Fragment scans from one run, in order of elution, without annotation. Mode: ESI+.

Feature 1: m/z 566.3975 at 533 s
178.1296	7
191.1412	76
192.1450	28
193.1479	8
229.1023	7
239.1412	100
240.1441	29
295.2001	9
309.2243	7
309.3185	8
320.3271	8
324.2051	7
327.1713	10
337.2084	9
345.1772	10
351.2667	38
352.2750	10
368.3495	7
377.1810	8
399.2693	44
400.2654	25
401.2365	13
415.2597	15
415.2968	7
416.2649	7
430.2768	7
487.1607	9
564.0875	7

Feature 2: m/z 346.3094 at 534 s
175.1495	13
182.1523	8
189.1667	6
196.1701	11
197.9194	10
222.1837	13
227.1680	9
232.2261	16
233.1263	10
260.2347	10
266.1318	25
273.1683	17
278.2641	16
346.3100	100

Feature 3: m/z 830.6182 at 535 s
211.1444	1
217.1003	2
247.1534	1
283.2576	2
311.2926	100
312.2939	26
313.2946	2
355.3178	4
362.3335	2
384.3310	1
413.2047	1
422.2718	1
455.1437	2
483.2374	1
499.2238	1
537.4833	5
538.4883	3
601.8081	1
620.5535	1
625.3395	1
641.3517	4
659.0855	1
715.4343	1
735.4996	1
737.5064	1
792.8364	1
813.4963	7
826.9717	3

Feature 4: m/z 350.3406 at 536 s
167.9876	4
175.1461	7
177.1635	6
181.1557	8
185.0124	7
188.1099	6
191.1757	8
196.1728	4
198.1794	5
207.1129	6
209.1868	6
210.1834	11
213.2036	5
225.0458	7
226.2476	5
233.1107	5
233.2270	5
234.2305	6
252.2513	5
266.2471	5
268.2616	24
269.2648	23
278.2558	8
291.1656	4
330.2237	14
332.2117	7
347.6954	5
350.3389	100

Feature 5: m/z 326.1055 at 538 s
165.9716	4
166.9924	7
199.8885	3
199.9650	100
200.9636	10
201.9606	9
208.2163	7
222.1162	6
228.2281	6
242.2467	7
243.2432	6
245.0758	5
276.1686	4
282.3080	5
303.2814	6
308.3328	16
309.1630	3
310.3422	2
323.3381	5

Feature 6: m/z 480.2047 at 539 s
183.1237	4
189.1620	2
197.1377	4
207.1183	4
208.1273	3
221.1364	3
225.1300	15
226.1287	4
239.1459	2
243.1456	3
245.1496	2
253.1922	2
261.2186	2
273.1117	3
277.2003	2
278.1990	2
279.2337	7
295.2096	100
296.2108	14
297.2054	2
313.2174	36
314.2208	3
315.9937	4
398.2157	27
399.2166	10
434.4165	2
477.2388	3
478.4422	2

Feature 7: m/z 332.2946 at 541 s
218.1191	6
254.2456	14
276.1842	17
290.1691	11
313.2030	12
313.2828	7
313.3487	7
332.2909	100

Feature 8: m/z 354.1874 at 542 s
200.0494	1
220.1197	1
228.0470	42
229.0527	8
229.2020	1
230.0397	2
232.0199	1
240.0826	1
254.0641	1
268.0773	13
269.0747	1
269.1912	1
269.2625	2
270.0725	1
270.2811	1
282.0959	1
283.0996	2
284.0915	1
296.1471	1
297.1111	2
310.1405	1
311.1239	1
315.0966	1
324.1932	1
351.3490	1
351.3829	1
352.3853	2
354.1878	100

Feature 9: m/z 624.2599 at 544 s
199.0806	35
203.9890	29
241.0487	36
244.0415	100
262.0537	81
263.0309	42
264.0459	27
266.1370	74
280.2188	35
294.1909	28
308.7274	38
311.2517	27
347.2534	28
354.1199	27
355.0610	40
406.2199	31
415.1989	27
457.2517	31
463.3158	63
497.3316	26
563.2746	28
590.5141	27
621.0944	38
621.3516	31
621.3864	55
621.4660	33
621.5729	46
622.0308	62

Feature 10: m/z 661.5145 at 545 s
191.1420	53
192.1483	20
207.2079	9
329.1535	12
338.3441	26
339.2908	14
343.2042	85
344.2083	32
345.2186	14
349.2819	40
350.2733	20
351.2804	9
356.1089	9
367.2900	37
368.2766	37
385.3051	100
386.3132	30
387.2322	9
391.3032	22
403.3191	61
404.3196	19
502.4959	9
547.2930	10
644.4966	13
658.2825	18
659.2819	40
659.4711	38
661.5131	58

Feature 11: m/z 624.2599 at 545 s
188.9701	16
219.1839	16
223.0634	30
224.1404	14
225.0391	22
228.0683	20
242.2816	15
244.0435	37
248.1212	24
262.0565	49
266.9982	18
281.0568	13
285.0068	61
293.1936	24
299.0605	46
306.1368	16
339.9943	13
343.2199	14
355.0677	100
359.0288	56
371.0979	13
373.0844	16
463.3110	19
469.3051	22
502.3721	14
621.4238	16
622.0293	26
622.3866	17

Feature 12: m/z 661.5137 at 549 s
235.2056	14
252.2348	4
259.2063	8
270.2421	3
321.2838	4
331.2762	4
339.3016	15
340.3015	7
349.2838	42
350.2864	14
351.2670	3
367.2957	31
368.2821	31
369.2853	9
385.3041	100
386.3067	29
387.3109	4
391.2927	18
392.2976	4
403.3145	39
404.3215	15
405.3210	4
413.2819	4
625.4954	7
626.4961	6
643.5037	9
644.4866	9
661.5129	55

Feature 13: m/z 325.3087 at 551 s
199.9636	2
225.0836	2
238.1564	1
240.1383	2
242.2435	2
256.2576	5
257.1743	2
266.2973	2
283.8353	1
284.1140	1
284.2929	100
285.2973	20
286.2978	2
308.3323	3
323.3356	2

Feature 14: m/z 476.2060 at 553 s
167.9946	13
171.1338	12
173.1246	12
185.8895	18
225.1203	14
239.1407	23
251.1788	11
253.1535	22
260.0237	17
261.0294	14
279.2434	15
316.0821	22
319.0893	12
322.1873	15
325.2567	15
344.2054	12
352.1498	11
353.2117	12
364.3573	100
365.3642	19
391.1956	14
405.2778	12
417.3712	18
419.1224	13
420.1341	49
421.1437	16
474.1834	12
476.2090	76

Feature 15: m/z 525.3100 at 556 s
184.0704	6
197.9247	5
205.0811	9
206.0829	6
216.1349	5
233.1424	4
239.1706	6
243.2083	7
251.0459	4
252.0557	11
255.2086	5
264.2347	6
266.1450	5
283.2819	4
311.2902	4
326.1625	7
359.1360	7
362.1159	4
410.3217	5
440.1924	5
447.2902	7
468.1763	4
482.2798	6
507.2398	6
522.6021	5
523.4122	5
523.5063	11
525.3071	100

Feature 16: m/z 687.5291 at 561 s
173.0921	21
251.2313	24
281.1183	20
338.3363	50
342.2585	19
359.2689	24
369.2555	20
374.3286	22
375.2942	60
387.2614	35
388.2486	21
393.3125	27
394.2904	31
401.1779	19
405.2784	84
411.3222	94
412.3250	20
429.3298	56
545.4512	21
547.3027	42
549.4825	23
569.4209	40
570.4217	30
575.5057	25
670.5188	22
684.5037	88
685.4991	21
687.5271	100

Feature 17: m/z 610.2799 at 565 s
189.1271	3
217.1586	7
281.1526	4
295.2041	100
296.2082	18
297.2111	3
300.0500	2
316.0821	1
356.1119	11
357.1160	2
387.2305	2
443.2935	5
444.2966	3
554.2167	5
555.2227	2
610.2793	16

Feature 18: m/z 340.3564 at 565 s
178.0761	1
186.1852	1
200.1993	1
206.0575	1
215.0037	1
224.2071	1
228.2361	1
254.1317	1
254.2450	1
255.1872	1
256.2616	22
256.9254	1
257.2666	7
257.2980	1
259.0305	1
266.2834	1
278.2935	1
284.2927	33
285.2946	6
286.3011	1
305.1062	1
314.3281	1
338.3407	7
340.3560	100

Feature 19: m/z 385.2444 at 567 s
160.9973	5
188.1357	4
191.1862	4
217.1833	3
252.0627	5
263.1006	5
273.1189	100
274.1167	14
275.1170	4
284.2899	4
285.0793	3
289.1091	5
297.2547	3
300.1876	6
300.2304	5
385.2468	32

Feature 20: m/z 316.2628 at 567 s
212.2004	4
223.1327	3
234.1837	94
234.2265	6
235.1878	14
236.1911	3
253.1136	4
260.2014	3
316.2618	100

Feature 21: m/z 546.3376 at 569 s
169.0855	6
171.0899	7
175.1130	7
191.1411	87
199.1478	8
206.0988	100
207.0073	13
207.1343	8
208.0895	16
225.1185	7
231.1580	6
251.0529	7
257.1804	7
262.0755	7
263.2340	7
291.1417	8
303.2281	6
309.2739	12
314.1533	19
325.2132	9
356.1980	8
371.2034	36
372.2083	18
377.1964	7
388.2549	7
407.2936	7
419.1644	8
421.1551	8

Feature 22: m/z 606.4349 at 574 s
189.0775	4
201.1612	5
217.1195	6
226.2158	4
245.1115	6
269.1814	4
276.1585	26
277.1611	12
304.1515	41
322.1633	100
323.1723	15
340.3606	4
344.1087	4
382.3062	5
388.2774	9
389.2854	6
430.3195	7
434.2887	23
435.2914	7
464.3149	6
546.4206	7
547.2881	5
547.4161	4
589.4534	15
590.4751	6
604.4227	5
604.4949	5
606.4426	10

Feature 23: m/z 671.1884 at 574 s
175.1130	2
191.1412	6
192.1463	4
239.0891	2
273.2148	2
295.2013	7
296.2091	4
314.0648	4
330.0988	3
335.2557	2
338.3411	2
354.1016	2
356.1130	7
357.1284	2
377.3479	2
399.2656	7
400.2714	3
440.2745	2
448.1381	6
450.1313	2
504.2027	100
505.2055	36
506.1950	12
507.2175	3
529.3747	2
625.2905	2
669.4230	3
669.5607	2

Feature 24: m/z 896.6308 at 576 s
221.0891	15
231.1709	60
238.2133	20
256.1276	100
266.2103	44
284.2296	25
286.2395	19
300.1948	18
335.2394	26
342.2020	17
353.2400	23
354.2491	17
387.2142	25
404.2466	36
405.2349	32
422.2639	66
423.2683	17
440.2721	45
441.2823	18
494.3467	23
503.3199	34
521.3350	56
522.3418	19
526.3790	23
539.3468	38
613.4196	15
648.4580	18
894.5626	24

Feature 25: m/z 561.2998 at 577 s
177.1622	36
189.1618	23
190.1661	11
225.1325	7
247.2039	53
248.2138	7
251.0477	44
282.2743	27
289.1424	7
295.2065	100
296.2126	15
302.1768	7
310.3060	15
356.1124	14
357.2179	8
361.3257	9
377.1927	12
394.3054	29
394.3436	11
395.3262	11
465.2457	7
499.3382	9
503.3394	12
506.2100	8
558.3095	10
558.5137	8
559.4833	8
561.3031	15

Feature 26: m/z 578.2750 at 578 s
189.1259	19
194.0878	5
207.1375	100
208.1433	24
212.0770	5
219.1719	7
240.1433	5
251.0470	5
280.0936	5
291.0824	7
299.1622	29
300.1581	5
301.1760	6
316.0868	10
339.3367	5
356.1104	41
357.1208	6
358.1031	6
466.1512	18
467.1488	11
493.2125	8
504.2773	4
522.2097	99
523.2103	16
523.3928	6
524.2150	9
576.3024	7
576.5412	6

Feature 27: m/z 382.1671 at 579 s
165.9841	2
166.9827	11
167.9709	3
168.9798	2
179.1871	3
199.9640	100
200.0123	4
200.9577	2
200.9818	2
201.9120	3
201.9585	17
202.9577	2
203.0720	2
237.2440	3
249.0465	2
250.2176	2
252.8826	2
268.2710	2
284.2965	2
304.1750	2
336.3256	3
364.3101	2
366.3735	2
380.4072	2

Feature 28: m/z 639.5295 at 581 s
207.1738	11
265.2516	13
294.2407	19
311.2686	16
321.2523	54
322.2387	20
339.2631	25
339.2997	11
349.2827	63
350.2711	14
357.2719	67
358.2773	28
366.3711	12
367.2936	31
368.2806	33
369.3061	31
375.2828	33
376.2897	22
383.2895	31
385.3071	100
386.3046	34
397.3426	27
403.3141	45
404.3165	14
411.3151	18
604.5037	13
622.5167	12
639.5278	89

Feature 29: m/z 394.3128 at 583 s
168.0013	5
172.1185	10
182.1521	7
191.1746	6
198.0156	10
209.1809	8
212.2378	9
219.1909	8
221.1147	7
222.2208	9
227.1432	9
228.0903	6
240.2285	5
241.0891	6
242.2445	6
243.2325	6
268.2956	10
275.2651	6
293.2793	26
310.2210	13
310.3085	37
311.3161	10
316.2044	7
339.2639	5
385.3097	5
392.2149	14
392.2998	6
392.3880	100

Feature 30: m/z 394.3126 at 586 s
167.9935	6
181.1553	7
194.1942	4
196.1710	8
198.1881	4
205.1959	4
205.2596	3
206.1953	4
209.1871	9
212.1990	4
226.1244	4
226.2233	3
238.2200	5
240.2463	3
268.2978	7
269.3092	3
275.2744	8
276.2764	8
282.0501	3
293.2824	13
294.2870	5
297.2470	4
309.3073	3
310.3073	24
311.3161	12
322.3067	4
336.3223	4
392.3896	100

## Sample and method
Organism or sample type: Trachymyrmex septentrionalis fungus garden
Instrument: maXis
Extract: dichloromethane/methanol
Method: C18 reversed phase, ESI, maXis Q-TOF
Material: fungus garden
Data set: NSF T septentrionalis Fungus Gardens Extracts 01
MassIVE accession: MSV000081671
